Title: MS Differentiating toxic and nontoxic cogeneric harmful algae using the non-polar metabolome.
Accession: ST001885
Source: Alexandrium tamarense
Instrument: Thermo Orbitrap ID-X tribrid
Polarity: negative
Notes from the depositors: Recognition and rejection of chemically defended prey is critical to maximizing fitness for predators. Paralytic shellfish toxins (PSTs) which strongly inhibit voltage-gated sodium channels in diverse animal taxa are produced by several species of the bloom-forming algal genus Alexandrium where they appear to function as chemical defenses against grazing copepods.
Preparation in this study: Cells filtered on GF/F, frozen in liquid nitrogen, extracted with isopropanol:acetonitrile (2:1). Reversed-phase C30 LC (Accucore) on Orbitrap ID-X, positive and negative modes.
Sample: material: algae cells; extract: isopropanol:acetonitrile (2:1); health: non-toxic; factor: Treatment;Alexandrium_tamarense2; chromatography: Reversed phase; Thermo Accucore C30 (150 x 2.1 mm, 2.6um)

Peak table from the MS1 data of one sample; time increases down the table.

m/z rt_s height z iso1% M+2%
641.390 103 4.2e5 - - -
674.352 103 3.8e5 1 33 -
739.427 103 1.7e5 - - -
583.312 103 1.2e6 1 35 -
365.269 103 1.2e6 1 24 -
448.261 103 1.0e6 1 39 -
1167.732 103 8.6e5 1 65 34
465.323 103 5.8e5 - - -
596.336 103 5.6e5 1 37 -
421.296 103 2.4e5 - - -
683.401 103 2.3e5 - - -
447.289 103 2.2e5 - - -
573.400 103 1.8e5 - - -
457.318 104 1.1e6 - - -
886.551 104 7.5e5 1 57 -
572.388 104 2.3e5 - - -
641.463 104 1.9e5 - - -
477.323 104 1.7e5 - - -
612.383 104 1.7e5 - - -
586.404 104 1.7e5 - - -
768.427 104 1.7e5 - - -
385.259 104 6.5e5 - - -
681.477 104 2.8e5 - - -
721.453 104 2.0e5 - - -
365.248 104 1.8e5 - - -
452.310 104 1.6e5 - - -
371.308 104 1.6e5 - - -
424.315 105 4.5e5 - - -
599.380 105 4.3e5 - - -
243.197 105 2.9e5 - - -
793.530 105 2.6e5 - - -
421.220 105 2.2e5 - - -
749.504 105 2.1e5 - - -
723.488 105 2.0e5 - - -
809.525 105 1.9e5 - - -
393.172 105 1.6e5 - - -
357.301 106 3.5e5 - - -
501.344 106 2.4e5 - - -
455.211 106 2.3e5 - - -
651.375 106 2.2e5 - - -
